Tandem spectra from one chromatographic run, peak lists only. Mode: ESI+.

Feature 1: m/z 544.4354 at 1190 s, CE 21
227.0832[100%];202.0898[82%];158.9637[76%];102.1278[73%];390.0801[56%];135.9160[54%];212.1623[52%];232.8513[52%];119.0672[49%];404.9227[48%].

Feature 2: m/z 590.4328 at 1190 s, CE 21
102.1277[100%];590.4265[20%];383.4706[16%];213.1498[15%];107.1099[14%];323.0375[14%];114.1254[13%];507.0040[13%];504.8113[13%];133.0849[12%].

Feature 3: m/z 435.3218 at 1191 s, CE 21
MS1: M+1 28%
435.3239[100%];65.9134[21%];90.0061[21%];373.1035[21%];261.9968[20%];190.2123[20%].

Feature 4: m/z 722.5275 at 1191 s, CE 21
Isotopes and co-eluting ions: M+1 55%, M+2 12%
722.5272[100%];663.4535[34%];607.3907[25%];551.3270[24%];495.2657[10%];651.8869[3%];226.9755[3%];160.8805[3%];97.9004[3%];79.0497[2%].

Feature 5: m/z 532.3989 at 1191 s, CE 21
142.1228[100%];497.9106[19%];61.0421[18%];228.1687[18%];160.0169[18%];73.9979[17%];470.9369[17%];234.2891[15%].

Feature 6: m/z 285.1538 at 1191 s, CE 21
285.1540[100%];243.1068[73%];159.0131[52%];116.9661[38%];201.0600[36%];241.0915[31%];199.0445[16%];222.7717[9%];133.9967[9%];170.8124[9%].

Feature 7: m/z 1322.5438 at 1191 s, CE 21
452.3344[100%];456.2527[94%];452.2906[93%];696.7225[90%];442.7722[84%];300.9031[81%];153.9462[79%].

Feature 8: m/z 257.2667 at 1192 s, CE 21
257.2669[100%];196.0051[2%];195.0121[2%];102.0864[1%];127.9557[1%].

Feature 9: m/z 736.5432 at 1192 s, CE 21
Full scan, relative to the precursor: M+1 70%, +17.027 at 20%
736.5425[100%];607.3928[12%];663.4521[12%];551.3277[10%];495.2642[3%];326.2616[3%];709.8215[3%];346.6923[3%];136.1232[3%];182.0952[3%].

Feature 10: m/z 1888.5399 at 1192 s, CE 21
1026.2797[100%];1406.6277[95%];508.0988[95%];330.9003[95%];199.6820[94%];346.8547[92%];816.2203[88%];159.4088[87%].

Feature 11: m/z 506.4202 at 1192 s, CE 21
116.1068[100%];243.2753[90%];276.6998[85%];84.9242[77%];65.0388[77%];170.0235[76%];63.9422[71%].

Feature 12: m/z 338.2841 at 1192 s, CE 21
338.2862[100%];256.2633[90%];321.3145[10%];303.3042[10%];207.1858[9%];83.0854[7%].

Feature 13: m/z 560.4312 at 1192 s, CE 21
170.1538[100%];412.2793[43%];99.0730[42%];302.9382[41%];67.9682[40%];463.7846[39%];74.0228[39%];159.9692[37%];71.9848[34%].

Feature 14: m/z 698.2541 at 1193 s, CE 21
698.2552[100%];221.0844[52%];369.1227[49%];295.1036[42%];225.0428[37%];299.0624[23%];295.2321[20%];144.0956[19%];362.7665[18%].

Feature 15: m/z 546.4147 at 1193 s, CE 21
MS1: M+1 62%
156.1381[100%];202.0900[68%];87.9669[45%];109.8885[43%];241.0661[42%];144.0101[41%].

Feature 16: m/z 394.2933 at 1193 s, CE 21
209.1172[100%];202.0899[58%];72.0889[48%];149.0235[43%];150.0268[42%];151.0280[38%];90.9058[38%];345.2033[37%].

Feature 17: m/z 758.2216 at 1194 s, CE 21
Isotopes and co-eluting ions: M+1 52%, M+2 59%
758.2211[100%];299.0616[22%];359.0281[14%];281.0512[12%];415.0363[12%];503.1072[12%];355.0697[11%];429.0880[9%];341.0184[8%];149.0450[7%].

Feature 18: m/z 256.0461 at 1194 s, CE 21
256.0460[100%];194.0092[67%];125.1072[15%];174.1061[9%].

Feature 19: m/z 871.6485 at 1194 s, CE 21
209.2010[100%];871.6462[17%];96.0776[10%];118.8982[9%];299.2397[9%];168.1056[9%];709.8929[8%];162.1165[8%].

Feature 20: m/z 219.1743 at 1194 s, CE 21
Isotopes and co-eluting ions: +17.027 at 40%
219.1742[100%];169.1285[3%];177.0912[3%];176.0454[2%];163.8618[2%].

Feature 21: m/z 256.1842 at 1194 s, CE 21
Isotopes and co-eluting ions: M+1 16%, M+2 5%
256.1842[100%];194.0093[4%];125.1074[1%].

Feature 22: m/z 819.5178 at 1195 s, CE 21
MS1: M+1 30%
156.1748[100%];344.8752[41%];699.2003[37%];271.7125[35%];110.8726[34%];259.1736[32%].

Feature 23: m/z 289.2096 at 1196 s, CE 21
88.1121[100%];272.9353[11%];193.9257[11%];94.8708[10%];131.1322[9%];136.0805[9%].

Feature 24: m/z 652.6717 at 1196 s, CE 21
88.1121[100%];652.6702[33%];312.9916[10%];262.0934[9%];200.7752[8%];70.0379[8%];332.6502[8%];145.8327[7%].

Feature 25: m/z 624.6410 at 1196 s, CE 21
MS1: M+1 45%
88.1122[100%];513.2554[42%];566.5712[23%];457.1944[21%];102.1272[21%];516.2009[20%];389.3281[18%];240.0988[18%];104.0291[17%].

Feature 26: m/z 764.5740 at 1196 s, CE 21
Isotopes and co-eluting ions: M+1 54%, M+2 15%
102.1276[100%];764.5739[37%].

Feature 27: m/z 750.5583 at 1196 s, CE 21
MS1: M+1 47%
88.1120[100%];750.5580[62%].

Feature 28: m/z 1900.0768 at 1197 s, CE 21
917.4755[100%];251.7801[95%];726.2544[91%];1494.0918[90%];182.0179[83%];401.5931[81%];323.3220[79%];561.8306[76%];159.3448[74%].

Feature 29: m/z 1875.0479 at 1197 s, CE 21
1816.5437[100%];1521.7251[92%];494.9040[89%];230.0984[89%];1545.6681[88%];154.0511[80%];151.4777[73%].

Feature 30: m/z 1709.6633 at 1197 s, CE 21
853.7785[100%];160.2312[96%];208.8693[91%];752.3210[91%];460.7954[88%];460.9016[88%];194.0787[87%];416.4235[86%].

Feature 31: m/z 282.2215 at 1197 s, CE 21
282.2217[100%];56.9741[4%];75.9810[4%];182.1574[4%];50.0432[4%].

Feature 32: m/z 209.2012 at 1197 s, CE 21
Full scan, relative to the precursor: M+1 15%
209.2010[100%];149.0232[4%];167.0339[1%].

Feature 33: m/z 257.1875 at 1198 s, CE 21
257.1875[100%];196.0050[1%];195.0121[1%];194.0094[1%];202.2076[1%];63.9885[1%];190.1854[1%];93.8727[1%].

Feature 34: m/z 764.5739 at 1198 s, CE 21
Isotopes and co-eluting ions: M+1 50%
102.1276[100%];103.1311[26%];228.7762[12%];108.1082[12%];707.5049[12%].

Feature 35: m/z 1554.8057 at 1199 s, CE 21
201.0388[100%];704.0446[94%];478.1167[88%].

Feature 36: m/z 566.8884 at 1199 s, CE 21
311.3145[100%];282.2792[78%];158.9645[75%];328.3391[72%];310.3111[70%];300.3100[66%];283.2826[60%];309.3272[59%];281.2947[51%];299.3049[49%].

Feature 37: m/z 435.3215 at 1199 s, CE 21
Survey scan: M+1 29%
435.3252[100%];202.0900[35%];204.7674[22%];218.0379[21%];62.0595[20%];345.0508[19%];369.3076[19%];124.8462[18%];160.8059[18%].

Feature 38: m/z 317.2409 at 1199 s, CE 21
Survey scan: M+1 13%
102.1276[100%];222.1026[11%];293.3308[9%];156.8460[9%];74.0954[9%];62.0270[9%];126.9362[8%];87.0869[8%];128.1106[7%].

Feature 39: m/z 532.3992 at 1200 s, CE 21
142.1225[100%];65.0132[25%];64.0528[23%];183.9293[22%];68.0099[22%].

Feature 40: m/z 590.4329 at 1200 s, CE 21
102.1276[100%];590.4292[30%];202.0898[24%];330.8445[16%];397.3342[16%];318.6776[16%];568.3648[15%];560.2062[15%];356.0102[14%];578.1149[13%].

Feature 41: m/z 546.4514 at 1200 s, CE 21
156.1383[100%];58.0116[38%];396.7632[37%];420.6911[36%];497.9429[35%];96.1263[35%];212.1920[32%];315.0088[32%].

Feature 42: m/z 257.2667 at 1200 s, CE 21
257.2668[100%];195.0123[2%];196.0057[2%];175.8105[1%];194.0090[1%].

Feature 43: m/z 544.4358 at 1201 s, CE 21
168.9532[100%];178.7949[98%];340.0092[94%];499.9033[82%].

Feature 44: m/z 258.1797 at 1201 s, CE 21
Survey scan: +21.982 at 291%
258.1789[100%];196.0052[8%];73.0680[3%];231.2257[3%];56.9658[3%];126.9228[3%].

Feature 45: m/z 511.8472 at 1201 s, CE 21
327.2014[100%];89.0596[62%];398.3506[61%];65.0193[55%];510.1929[54%];93.0494[53%];299.1304[50%].

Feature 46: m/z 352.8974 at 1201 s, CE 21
203.0862[100%];80.9480[43%];158.9644[32%];107.0109[18%].

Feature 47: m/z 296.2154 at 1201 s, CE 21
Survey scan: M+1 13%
296.2155[100%];207.1856[43%];125.1073[20%];90.9767[1%].

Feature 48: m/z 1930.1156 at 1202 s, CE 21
240.5154[100%];478.2542[97%];291.6060[90%];168.1907[80%];851.5878[76%];1711.0768[71%];1885.0402[70%];219.4368[66%];283.1617[60%].

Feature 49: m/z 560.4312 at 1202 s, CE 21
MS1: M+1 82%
170.1541[100%];288.7701[36%];125.0915[31%].

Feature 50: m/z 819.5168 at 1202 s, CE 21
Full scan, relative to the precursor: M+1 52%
439.6892[100%];115.9300[100%];279.7428[98%];102.1281[98%];107.0118[98%];152.8333[93%];154.9049[91%];219.1991[90%].

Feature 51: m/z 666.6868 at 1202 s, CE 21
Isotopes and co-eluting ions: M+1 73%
102.1277[100%];666.6875[22%];565.5667[10%];554.3356[9%];206.0424[7%];523.6390[6%];610.4003[6%];243.2964[6%];194.1489[6%];105.9743[6%].

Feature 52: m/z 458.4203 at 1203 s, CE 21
88.1123[100%];92.7082[85%];251.2567[84%];101.2461[84%];51.5541[82%];235.4850[79%];397.5127[79%];119.5002[78%];260.6376[70%].

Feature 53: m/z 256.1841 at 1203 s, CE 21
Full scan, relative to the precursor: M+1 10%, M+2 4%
256.1840[100%];194.0093[4%];125.1072[1%];157.0791[1%].

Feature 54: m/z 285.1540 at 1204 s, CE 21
285.1542[100%];243.1069[74%];201.0600[53%];159.0132[52%];203.0851[49%];241.0916[25%];116.9661[24%];270.8053[8%];151.1764[7%];156.2058[7%].

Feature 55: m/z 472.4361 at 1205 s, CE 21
102.1277[100%];93.9220[52%];53.9374[50%];204.8236[47%];61.9540[44%].

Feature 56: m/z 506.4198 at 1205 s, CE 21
116.1073[100%];367.4385[60%];402.2608[55%];142.1667[52%];88.1120[48%];402.1053[48%];474.8514[47%];85.0186[43%].

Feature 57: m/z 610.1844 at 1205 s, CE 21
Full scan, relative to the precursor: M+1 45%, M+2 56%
610.1824[100%];355.0702[91%];299.0629[17%];537.5355[17%];102.1275[13%];285.0097[12%];94.8629[12%];249.3136[11%];103.1387[10%];433.9252[9%].

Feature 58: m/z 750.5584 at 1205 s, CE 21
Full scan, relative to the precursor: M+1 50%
88.1120[100%];750.5581[54%].

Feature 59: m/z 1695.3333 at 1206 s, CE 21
202.0897[100%];609.0208[66%];438.6674[63%];1660.4385[61%];321.2450[59%];253.4634[59%];231.7413[59%];791.8600[58%];242.5043[55%];239.7659[51%].

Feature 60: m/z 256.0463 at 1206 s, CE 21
256.0461[100%];194.0092[53%].

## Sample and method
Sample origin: Homo sapiens; human cytomegalovirus
Acquired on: Thermo Orbitrap Exploris 240
Preparation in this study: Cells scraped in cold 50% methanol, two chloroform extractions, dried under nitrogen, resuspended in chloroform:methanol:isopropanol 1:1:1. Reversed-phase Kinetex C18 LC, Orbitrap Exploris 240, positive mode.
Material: cultured primary fibroblast cells
Time: 72 hours post infection
Treatment: HCMV infection with vehicle (water)
Strain: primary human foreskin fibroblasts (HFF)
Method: positive mode, reversed phase C18
Title: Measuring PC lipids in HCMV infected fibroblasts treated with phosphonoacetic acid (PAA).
